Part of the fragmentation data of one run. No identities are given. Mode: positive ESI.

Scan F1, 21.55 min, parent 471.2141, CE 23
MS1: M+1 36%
VERY STRONG [50-100%] | 471.214
WEAK [0-4%] | 79.913 206.251 212.254 219.123 237.134 256.242 320.902

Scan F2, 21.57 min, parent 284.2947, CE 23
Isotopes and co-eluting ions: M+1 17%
VERY STRONG [50-100%] | 284.294

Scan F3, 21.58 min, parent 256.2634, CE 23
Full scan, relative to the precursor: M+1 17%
VERY STRONG [50-100%] | 256.263
WEAK [0-4%] | 256.186

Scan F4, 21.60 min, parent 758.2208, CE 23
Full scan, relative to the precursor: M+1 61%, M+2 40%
VERY STRONG [50-100%] | 299.062 415.037 429.089
STRONG [15-50%] | 202.078 221.085 239.095 281.051 341.018 355.070 359.029 503.108
MEDIUM [4-15%] | 121.106 142.016 149.045 167.056 225.043 295.103 299.082 758.219
WEAK [0-4%] | 438.762

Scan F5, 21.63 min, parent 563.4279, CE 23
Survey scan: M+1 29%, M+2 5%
VERY STRONG [50-100%] | 563.428
WEAK [0-4%] | 202.078

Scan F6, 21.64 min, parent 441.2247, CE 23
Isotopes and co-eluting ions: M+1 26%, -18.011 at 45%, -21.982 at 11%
VERY STRONG [50-100%] | 441.224
WEAK [0-4%] | 441.298

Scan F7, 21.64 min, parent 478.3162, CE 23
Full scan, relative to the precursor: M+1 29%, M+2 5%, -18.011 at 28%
VERY STRONG [50-100%] | 195.980 207.195 212.025 234.054 260.304 327.796 409.825 415.817

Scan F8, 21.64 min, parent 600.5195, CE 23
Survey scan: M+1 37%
VERY STRONG [50-100%] | 228.966
STRONG [15-50%] | 64.966 81.873 132.140 175.100 200.909 260.029 480.253 485.238 527.066

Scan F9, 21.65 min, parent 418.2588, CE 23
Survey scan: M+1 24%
VERY STRONG [50-100%] | 150.093 222.099 228.971 383.880 418.259

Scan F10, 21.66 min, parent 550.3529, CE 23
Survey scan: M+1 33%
VERY STRONG [50-100%] | 159.155 181.051 184.796 193.884 216.126 245.184 250.050 309.855 493.846

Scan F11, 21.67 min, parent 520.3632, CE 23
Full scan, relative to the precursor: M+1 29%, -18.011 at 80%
VERY STRONG [50-100%] | 55.991 90.977 153.154 154.126 197.885 228.963 291.112 411.030 422.739 456.341

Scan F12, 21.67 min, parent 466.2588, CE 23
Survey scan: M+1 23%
VERY STRONG [50-100%] | 107.967 228.960 228.973 381.169

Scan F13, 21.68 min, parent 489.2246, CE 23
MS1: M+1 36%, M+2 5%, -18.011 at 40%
VERY STRONG [50-100%] | 489.224
WEAK [0-4%] | 377.187 433.250

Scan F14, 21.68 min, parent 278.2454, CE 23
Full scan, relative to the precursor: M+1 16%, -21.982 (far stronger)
VERY STRONG [50-100%] | 278.245
MEDIUM [4-15%] | 83.907 86.122 90.890 121.107 249.305 264.853

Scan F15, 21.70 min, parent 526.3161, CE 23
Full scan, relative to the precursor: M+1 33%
VERY STRONG [50-100%] | 441.224
STRONG [15-50%] | 107.967 327.201
MEDIUM [4-15%] | 86.997 106.054 111.842 260.165 283.178 420.211 442.226

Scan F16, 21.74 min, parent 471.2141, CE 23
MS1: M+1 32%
VERY STRONG [50-100%] | 471.214
WEAK [0-4%] | 59.971 93.112 135.025 262.124 269.048 281.100 285.754 322.256 352.839 405.321

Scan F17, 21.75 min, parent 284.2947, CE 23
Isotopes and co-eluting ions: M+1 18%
VERY STRONG [50-100%] | 284.294

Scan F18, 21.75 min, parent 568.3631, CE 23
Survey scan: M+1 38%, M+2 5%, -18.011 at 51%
VERY STRONG [50-100%] | 483.272
STRONG [15-50%] | 60.952 91.899 107.967 109.102 136.864 285.715
MEDIUM [4-15%] | 76.995 140.953

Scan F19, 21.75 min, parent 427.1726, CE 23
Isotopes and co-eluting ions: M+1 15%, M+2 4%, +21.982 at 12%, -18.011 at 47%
VERY STRONG [50-100%] | 427.172
WEAK [0-4%] | 57.070 64.063 73.934 81.070 90.977 127.112 135.029 155.143 156.147 212.818 285.827 303.230

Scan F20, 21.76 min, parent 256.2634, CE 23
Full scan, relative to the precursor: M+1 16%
VERY STRONG [50-100%] | 256.263
WEAK [0-4%] | 256.187

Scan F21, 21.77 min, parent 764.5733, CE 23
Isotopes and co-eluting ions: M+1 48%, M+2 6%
VERY STRONG [50-100%] | 102.128
STRONG [15-50%] | 663.454
MEDIUM [4-15%] | 85.101 551.328 607.392 764.575
WEAK [0-4%] | 89.996 92.095 96.119 114.033 120.065 189.911 467.370

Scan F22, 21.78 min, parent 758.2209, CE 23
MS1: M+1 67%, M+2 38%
VERY STRONG [50-100%] | 281.051 299.062 429.088
STRONG [15-50%] | 221.084 239.095 341.019 355.069 359.028 415.036 503.107
MEDIUM [4-15%] | 149.045 151.174 158.989 167.055 184.074 202.089 220.855 225.043 236.101 276.012 294.089 295.103 299.082 307.265 364.302 369.124 383.111 475.003 623.137 758.222
WEAK [0-4%] | 118.087 442.176

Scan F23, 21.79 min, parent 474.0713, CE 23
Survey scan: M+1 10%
VERY STRONG [50-100%] | 474.071
MEDIUM [4-15%] | 462.071
WEAK [0-4%] | 60.886 137.921 141.869 381.306 414.053 436.053 444.060

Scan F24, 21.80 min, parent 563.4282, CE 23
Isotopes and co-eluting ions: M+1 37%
VERY STRONG [50-100%] | 563.427
WEAK [0-4%] | 138.159

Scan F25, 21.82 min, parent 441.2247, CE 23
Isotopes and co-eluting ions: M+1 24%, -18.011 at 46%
VERY STRONG [50-100%] | 441.224
MEDIUM [4-15%] | 441.297

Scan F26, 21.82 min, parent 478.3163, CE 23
VERY STRONG [50-100%] | 58.996 139.121 167.169 228.963 324.827 371.065 443.704

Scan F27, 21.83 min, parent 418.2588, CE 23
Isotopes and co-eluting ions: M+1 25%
VERY STRONG [50-100%] | 228.964 418.260
STRONG [15-50%] | 53.945 61.939 92.955 251.921 321.723 396.010 416.418

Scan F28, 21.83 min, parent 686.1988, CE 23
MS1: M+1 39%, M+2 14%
VERY STRONG [50-100%] | 429.088 431.087
STRONG [15-50%] | 221.084 355.069 356.070 357.068 359.028 361.027 430.088 686.203
MEDIUM [4-15%] | 202.089 296.860 360.031 536.623 563.874 645.214

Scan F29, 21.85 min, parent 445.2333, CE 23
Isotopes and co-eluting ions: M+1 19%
VERY STRONG [50-100%] | 445.233
WEAK [0-4%] | 228.966 242.768 268.159 321.263 337.251 386.035

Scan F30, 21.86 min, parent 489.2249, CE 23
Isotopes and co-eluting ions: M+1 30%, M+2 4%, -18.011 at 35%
VERY STRONG [50-100%] | 489.225
WEAK [0-4%] | 202.078 228.965 377.188 433.251

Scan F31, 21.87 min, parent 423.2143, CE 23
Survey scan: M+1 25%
VERY STRONG [50-100%] | 423.214
WEAK [0-4%] | 54.061 56.989 82.945 89.060 115.073 116.155 137.929 191.793 202.077 228.997 265.765 342.793 363.790 370.895 381.802

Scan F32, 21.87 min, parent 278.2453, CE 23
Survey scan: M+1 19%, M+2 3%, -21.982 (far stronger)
VERY STRONG [50-100%] | 202.078 278.246
MEDIUM [4-15%] | 50.925 55.969 59.900 119.024 171.093 203.083 228.972 248.119

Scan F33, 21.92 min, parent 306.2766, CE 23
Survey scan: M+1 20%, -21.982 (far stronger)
VERY STRONG [50-100%] | 306.276
MEDIUM [4-15%] | 57.623 58.772 64.384 65.115 70.526 96.800 219.335

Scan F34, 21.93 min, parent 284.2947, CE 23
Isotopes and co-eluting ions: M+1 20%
VERY STRONG [50-100%] | 284.294

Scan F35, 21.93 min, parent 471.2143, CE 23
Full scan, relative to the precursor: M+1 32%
VERY STRONG [50-100%] | 471.214
WEAK [0-4%] | 95.951 103.867 139.148 228.960 228.973 230.875 237.134 339.985 405.322

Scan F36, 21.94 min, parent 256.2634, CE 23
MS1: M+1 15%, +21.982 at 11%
VERY STRONG [50-100%] | 256.263
WEAK [0-4%] | 256.186

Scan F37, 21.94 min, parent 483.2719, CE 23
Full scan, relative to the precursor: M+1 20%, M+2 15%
VERY STRONG [50-100%] | 483.271
WEAK [0-4%] | 97.041 173.960 228.967

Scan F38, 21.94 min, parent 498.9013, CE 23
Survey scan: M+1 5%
VERY STRONG [50-100%] | 475.400
STRONG [15-50%] | 226.952 457.388 481.374
MEDIUM [4-15%] | 165.137 222.200 228.970 239.112 320.839 327.201 391.308

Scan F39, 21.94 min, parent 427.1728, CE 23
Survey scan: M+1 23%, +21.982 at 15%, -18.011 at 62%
VERY STRONG [50-100%] | 427.172
WEAK [0-4%] | 90.977 98.077 100.078 134.839 279.763 360.016 368.348

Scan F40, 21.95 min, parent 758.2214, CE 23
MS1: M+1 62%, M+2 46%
VERY STRONG [50-100%] | 299.062 429.089 503.107
STRONG [15-50%] | 221.085 239.095 281.051 355.070 359.028 415.037
MEDIUM [4-15%] | 149.045 167.056 225.043 228.968 295.103 299.082 301.130 341.018 547.801 586.482
WEAK [0-4%] | 435.362

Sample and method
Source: Homo sapiens
Instrument: Thermo Orbitrap Exploris 240
Study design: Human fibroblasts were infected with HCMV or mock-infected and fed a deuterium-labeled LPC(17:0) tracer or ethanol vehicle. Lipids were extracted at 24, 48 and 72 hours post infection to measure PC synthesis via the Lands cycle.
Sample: time: 72 hours post infection; material: cultured fibroblast cells; strain: HFF-hTERT fibroblasts; treatment: mock infection; infection status: Uninfected
Project: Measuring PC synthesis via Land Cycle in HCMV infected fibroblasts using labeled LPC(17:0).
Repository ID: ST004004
